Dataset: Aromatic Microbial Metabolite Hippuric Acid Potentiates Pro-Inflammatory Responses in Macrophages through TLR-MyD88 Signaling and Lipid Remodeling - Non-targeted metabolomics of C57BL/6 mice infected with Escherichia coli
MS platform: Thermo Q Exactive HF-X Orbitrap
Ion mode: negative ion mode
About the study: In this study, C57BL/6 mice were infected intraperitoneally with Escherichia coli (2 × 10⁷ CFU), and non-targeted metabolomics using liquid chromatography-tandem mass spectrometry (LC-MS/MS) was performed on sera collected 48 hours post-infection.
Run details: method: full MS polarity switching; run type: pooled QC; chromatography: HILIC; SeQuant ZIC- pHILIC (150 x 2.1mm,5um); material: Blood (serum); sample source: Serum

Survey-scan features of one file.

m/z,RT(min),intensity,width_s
168.9994,3.85,3.2e5,25
436.2551,3.85,2.9e5,22
278.0719,3.85,2.6e5,7
134.0373,3.85,2.5e5,6
107.0502,3.85,2.4e5,27
460.2573,3.85,2.2e5,9
130.0509,3.87,1.7e6,13
217.0525,3.87,8.5e5,21
151.0512,3.87,2.6e5,15
219.1068,3.87,2.4e5,19
216.0562,3.87,2.4e5,10
192.9981,3.87,2.2e5,9
167.0349,3.88,6.0e5,11
249.0630,3.88,2.4e5,10
244.9083,3.88,2.1e5,9
197.0317,3.90,3.6e6,7
421.1971,3.90,9.9e5,17
228.2050,3.90,3.3e5,101
178.0510,3.90,2.7e5,15
123.0451,3.90,2.2e5,9
91.0220,3.92,2.9e6,11
73.0295,3.92,2.0e6,24
269.2487,3.92,4.1e5,107
122.0373,3.92,2.2e5,7
122.0328,3.92,2.0e5,67
119.0349,3.94,3.4e6,9
87.0452,3.94,2.0e6,50
221.0123,3.94,1.5e6,4
185.1546,3.94,2.8e5,16
103.0379,3.96,3.4e5,10
417.1174,3.96,3.0e5,17
239.0439,3.98,7.6e5,13
220.1469,3.98,4.3e5,28
149.0454,4.02,1.6e6,18
89.0181,4.03,1.2e6,6
91.0285,4.05,2.5e6,11
301.0930,4.05,2.3e5,15
143.0713,4.05,2.2e5,30
160.0615,4.07,2.8e6,7
134.0471,4.07,6.1e5,16
91.0220,4.09,3.0e6,7
198.9543,4.09,2.4e5,31
93.0013,4.11,1.5e6,20
223.0394,4.11,2.8e5,17
372.9708,4.11,2.6e5,26
333.1000,4.13,5.5e5,16
115.0035,4.13,2.3e5,12
112.9855,4.15,2.9e6,11
89.0311,4.15,1.0e6,4
269.0667,4.15,5.1e5,17
111.0451,4.15,3.6e5,15
202.0721,4.15,3.3e5,18
258.9211,4.15,2.6e5,22
121.0294,4.17,1.8e6,8
89.0314,4.17,9.5e5,15
89.0398,4.17,3.5e5,10
88.9802,4.17,2.2e5,7
191.0197,4.18,2.0e6,27
129.0304,4.18,2.7e5,12
116.0352,4.22,2.5e6,6
87.0452,4.22,1.9e6,4
152.0022,4.22,1.5e6,15
89.0178,4.22,1.1e6,10
277.2173,4.22,4.5e5,13
91.0286,4.24,2.0e6,20
253.2173,4.24,1.5e6,22
327.2330,4.24,8.1e5,15
197.0316,4.24,4.3e5,15
303.2330,4.24,3.9e5,13
158.1267,4.24,2.8e5,35
301.2173,4.24,2.0e5,20
91.0220,4.26,2.9e6,15
121.0294,4.26,1.8e6,11
84.0091,4.26,1.4e6,4
695.4288,4.26,4.5e5,17
319.2279,4.26,3.0e5,16
146.0458,4.26,2.6e5,27
285.0745,4.26,2.3e5,16
135.0662,4.28,2.7e6,6
189.0576,4.30,2.3e6,6
249.0075,4.30,6.4e5,19
301.0565,4.30,2.0e5,28
321.0438,4.31,2.3e5,19
696.4324,4.31,2.0e5,20
112.9855,4.33,2.9e6,12
188.0612,4.33,5.8e5,18
87.0452,4.35,2.1e6,8
74.0247,4.35,2.8e5,27
76.9700,4.37,8.7e5,37
187.0070,4.39,4.6e5,15
135.9708,4.39,4.3e5,40
71.0138,4.41,1.0e6,10
818.5577,4.41,5.5e5,18
129.0305,4.41,2.7e5,24
89.0092,4.43,4.5e5,31
89.0319,4.43,3.9e5,6
147.0298,4.43,2.2e5,19
221.0124,4.45,9.6e5,4
89.0175,4.46,8.7e5,9
89.0292,4.46,5.6e5,6
72.9931,4.46,3.4e5,16
85.0295,4.48,1.4e6,6
138.0196,4.50,3.2e6,20
87.0088,4.50,2.4e6,29
192.0336,4.50,4.3e5,27
129.0556,4.50,3.8e5,62
89.0090,4.50,2.7e5,18
379.1418,4.50,2.2e5,16
129.0192,4.52,2.9e6,36
101.0607,4.52,1.8e6,15
239.0400,4.52,1.3e6,22
69.0345,4.52,4.5e5,16
524.2788,4.52,3.9e5,19
181.0717,4.52,2.7e5,9
235.0395,4.52,2.3e5,16
191.0197,4.54,4.0e6,19
85.0295,4.54,1.4e6,4
172.9913,4.54,6.4e5,15
628.3267,4.54,5.3e5,20
515.2882,4.54,3.8e5,18
221.0122,4.54,3.7e5,6
500.2787,4.54,3.2e5,16
161.0626,4.54,3.2e5,16
481.2363,4.54,2.4e5,20
383.0996,4.54,2.3e5,12
230.1147,4.54,2.2e5,7
438.2709,4.54,2.1e5,16
137.9865,4.56,4.0e5,25
177.0224,4.56,3.0e5,13
463.2835,4.56,2.8e5,19
129.0193,4.58,3.3e6,4
87.0452,4.58,3.0e6,17
233.0838,4.58,2.1e6,19
279.1257,4.58,2.1e6,13
232.0875,4.58,5.5e5,19
278.1293,4.58,5.4e5,12
585.3614,4.58,4.2e5,21
122.9757,4.58,3.5e5,78
476.2787,4.58,3.0e5,16
179.0561,4.58,2.4e5,17
137.0355,4.58,2.3e5,20
171.0429,4.58,2.3e5,13
137.0226,4.58,2.3e5,91
522.3568,4.58,2.2e5,18
197.0316,4.60,5.5e5,17
604.3267,4.60,5.1e5,21
151.0400,4.60,4.5e5,53
335.0792,4.60,4.3e5,22
238.0437,4.60,3.2e5,24
78.9590,4.60,2.6e5,18
342.1214,4.60,2.2e5,13
581.3299,4.61,6.1e5,28
434.2395,4.61,3.4e5,25
164.0577,4.61,2.8e5,16
436.2550,4.61,2.6e5,25
583.3455,4.61,2.3e5,25
236.0049,4.61,2.3e5,114
243.0622,4.63,3.1e6,6
143.1076,4.63,2.7e6,27
155.0098,4.63,2.2e6,7
96.9774,4.63,5.7e5,74
459.2521,4.63,5.4e5,20
518.3256,4.63,3.4e5,25
76.9700,4.65,9.1e5,22
147.0662,4.65,3.2e5,42
457.2364,4.65,2.7e5,16
107.0501,4.65,2.1e5,24
138.0195,4.67,3.4e6,13
129.0192,4.67,3.0e6,8
84.0091,4.67,1.5e6,10
237.0915,4.67,1.2e6,33
89.0223,4.67,9.2e5,7
89.0316,4.67,5.9e5,6
387.1217,4.67,3.4e5,15
279.0389,4.67,3.3e5,18
192.0231,4.67,2.7e5,48
101.0607,4.69,1.9e6,16
464.2784,4.69,2.7e5,21
89.0398,4.69,2.4e5,9
460.2605,4.69,2.3e5,10
468.2497,4.69,2.1e5,18
156.0131,4.69,2.0e5,26
89.0175,4.71,7.4e5,10
89.0308,4.73,6.4e5,6
152.0353,4.73,4.1e5,196
155.0098,4.75,3.4e6,12
115.0763,4.75,2.2e6,19
372.1050,4.75,1.9e6,21
306.0579,4.75,7.0e5,19
454.1506,4.75,3.0e5,18
495.1180,4.76,3.8e5,13
399.0795,4.76,2.3e5,16
147.0297,4.76,2.1e5,8
85.0295,4.78,1.2e6,8
79.9573,4.80,4.5e5,8
121.0294,4.82,2.0e6,29
129.0192,4.84,2.9e6,8
130.0394,4.84,2.1e5,28
443.0754,4.84,2.0e5,13
369.0611,4.86,3.3e6,16
84.0091,4.86,1.4e6,11
134.0490,4.86,4.2e5,20
135.0311,4.86,2.6e5,4
124.9883,4.86,2.3e5,10
155.0098,4.88,3.3e6,12
87.0452,4.88,2.0e6,9
110.0247,4.88,3.1e5,17
89.0259,4.90,1.4e6,16
119.0349,4.90,1.3e6,10
126.0196,4.90,5.2e5,39
339.1231,4.90,3.5e5,47
121.0254,4.90,3.1e5,16
245.0779,4.91,1.0e6,18
135.0311,4.91,8.6e5,4
89.0317,4.91,3.4e5,12
76.9700,4.93,8.9e5,7
110.0359,4.93,2.3e5,19
143.1077,4.95,2.8e6,17
144.0301,4.95,1.3e6,43
294.9934,4.95,5.2e5,55
265.1479,4.95,4.0e5,114
336.0794,4.95,2.8e5,29
112.9856,4.97,3.6e6,17
115.0764,4.97,2.2e6,15
87.0452,4.97,2.1e6,9
221.0124,4.97,3.0e5,10
150.0171,4.97,2.7e5,45
125.9907,4.97,2.2e5,26
116.9285,4.99,5.6e5,66
299.0078,5.01,2.1e5,24
143.1077,5.03,2.7e6,7
119.0349,5.03,1.7e6,39
193.0717,5.03,1.4e6,8
197.0315,5.03,2.5e5,11
178.0509,5.03,2.2e5,11
138.0196,5.04,3.4e6,16
164.0717,5.04,3.0e6,6
91.0220,5.04,2.9e6,10
135.0312,5.04,2.5e6,8
146.0458,5.04,1.5e6,6
135.9709,5.06,5.1e5,84
134.0490,5.06,3.9e5,28
106.9808,5.06,2.5e5,28
126.0608,5.06,2.1e5,12
87.0452,5.10,2.1e6,9
79.9574,5.10,3.2e5,5
135.0312,5.12,2.8e6,6
193.0717,5.12,1.8e6,7
84.0091,5.12,1.6e6,24
249.0075,5.12,8.7e5,21
146.0458,5.14,2.3e6,6
129.0193,5.14,2.1e6,7
91.0400,5.14,1.2e6,25
84.0090,5.14,1.2e6,11
135.0662,5.16,3.4e6,11
91.0221,5.18,2.8e6,11
193.0717,5.20,1.8e6,10
143.1077,5.21,3.0e6,10
115.0764,5.21,2.4e6,9
87.0452,5.21,2.3e6,11
101.0607,5.21,2.1e6,5
85.0295,5.21,1.1e6,20
165.0749,5.23,2.5e6,7
129.0193,5.23,2.3e6,8
87.0088,5.25,1.0e6,18
173.0954,5.25,2.2e5,5
164.0751,5.31,2.3e5,21
90.0277,5.33,1.5e6,5
131.0349,5.33,4.7e5,29
247.0631,5.33,2.3e5,19
187.0724,5.35,3.6e6,6
112.9856,5.35,2.7e6,6
87.0452,5.35,2.5e6,36
157.1233,5.35,2.1e6,25
121.0294,5.35,2.1e6,24
85.0295,5.35,1.1e6,19
147.0451,5.35,1.0e6,9
302.0006,5.35,2.3e5,30
146.0458,5.36,3.8e6,16
129.0193,5.36,2.6e6,19
76.9700,5.36,9.3e5,25
164.0758,5.36,3.0e5,21
164.0676,5.36,2.9e5,12
231.0987,5.36,2.9e5,44
237.1246,5.38,3.3e6,84
170.9969,5.38,7.6e5,115
307.0843,5.38,4.7e5,14
189.0405,5.40,1.7e6,17
147.0451,5.40,1.2e6,7
173.0955,5.40,4.8e5,19
73.0295,5.42,1.2e6,24
147.0298,5.42,2.5e5,38
98.0247,5.42,2.0e5,63
115.0764,5.46,2.1e6,7
143.1077,5.48,2.7e6,16
146.0458,5.50,3.6e6,10
196.0728,5.50,2.7e6,36
84.0091,5.50,1.5e6,19
76.9700,5.50,9.1e5,9
89.0260,5.50,2.6e5,19
101.0608,5.51,1.9e6,20
87.0088,5.51,9.5e5,10
112.9855,5.53,2.4e6,6
73.0295,5.53,1.1e6,7
123.9020,5.55,2.1e5,62
115.0764,5.57,2.0e6,5
76.9701,5.57,8.9e5,19
189.0405,5.61,1.6e6,20
78.9189,5.61,5.7e5,5
372.9709,5.61,2.7e5,26
87.0088,5.63,1.2e6,14
143.1077,5.65,2.7e6,18
112.9856,5.65,2.1e6,9
157.1234,5.65,2.1e6,12
73.0295,5.65,1.1e6,19
142.9171,5.65,6.5e5,5
172.9579,5.66,3.7e5,23
91.0221,5.68,2.8e6,8
226.0835,5.70,4.8e5,16
110.0359,5.70,3.4e5,16
191.0198,5.72,1.8e6,21
217.0830,5.72,2.7e5,45
140.9193,5.74,2.5e6,6
130.0873,5.76,1.6e6,6
322.9886,5.76,3.4e5,16
324.9865,5.76,3.2e5,17
101.0608,5.80,1.9e6,29
75.0088,5.82,3.6e6,8
116.0716,5.82,1.3e6,7
178.0721,5.83,2.8e6,7
112.9857,5.87,1.9e6,11
292.0049,5.91,4.4e5,37
78.9192,5.91,3.1e5,5
169.8496,5.93,3.8e5,43
91.0221,5.95,2.7e6,14
121.0295,5.95,1.8e6,28
84.0091,5.95,1.7e6,8
87.0452,5.95,1.7e6,17
171.1391,5.95,1.3e6,92
252.9355,5.95,6.5e5,36
222.7649,5.95,4.1e5,4
182.8249,5.95,3.1e5,27
224.7629,5.95,2.2e5,32
103.0400,5.97,3.0e6,27
266.9988,5.97,2.4e6,25
196.0649,5.97,2.3e5,25
171.0663,5.97,2.2e5,209
180.8421,5.97,2.1e5,20
290.0069,5.98,4.4e5,39
145.0618,5.98,3.0e5,36
195.9979,6.00,3.2e5,17
197.9959,6.00,2.8e5,20
116.0717,6.02,3.3e6,20
143.1077,6.02,2.6e6,41
191.0198,6.02,1.5e6,4
169.0982,6.02,9.6e5,207
269.9621,6.02,2.4e5,32
158.1186,6.04,3.0e5,19
264.1090,6.06,6.1e5,20
202.1085,6.06,6.0e5,18
75.0088,6.08,2.4e6,21
91.0221,6.08,2.4e6,6
160.0979,6.08,3.3e5,19
204.0877,6.08,2.9e5,20
174.9567,6.08,2.1e5,26
112.9856,6.12,1.6e6,4
131.0906,6.13,3.7e6,18
102.0560,6.13,9.1e5,60
121.0506,6.13,3.1e5,15
191.0198,6.15,1.5e6,9
167.8515,6.15,2.7e5,46
221.0668,6.17,1.1e6,46
151.0261,6.17,8.7e5,3
273.9473,6.17,3.1e5,27
271.9599,6.17,3.0e5,32
87.0452,6.19,1.4e6,5
294.6885,6.19,5.7e5,9
296.6864,6.19,5.4e5,9
196.0649,6.21,2.5e5,5
270.9461,6.23,4.0e6,32
112.9856,6.23,1.5e6,11
206.0459,6.23,7.5e5,33
285.9722,6.23,3.5e5,17
152.9958,6.25,1.6e6,6
87.0451,6.25,1.5e6,8
287.9701,6.25,3.6e5,17
101.0608,6.28,1.6e6,14
112.9858,6.30,1.2e6,5
152.9958,6.32,2.0e6,10
292.6905,6.32,2.1e5,15
267.0736,6.34,6.6e5,15
230.9524,6.36,1.7e6,19
73.0295,6.36,8.2e5,16
128.0353,6.38,1.9e6,18
121.0295,6.38,1.8e6,23
191.0198,6.38,1.8e6,14
101.0608,6.38,1.6e6,14
174.9567,6.38,3.7e5,18
76.9701,6.40,9.8e5,38
172.9579,6.40,5.2e5,19
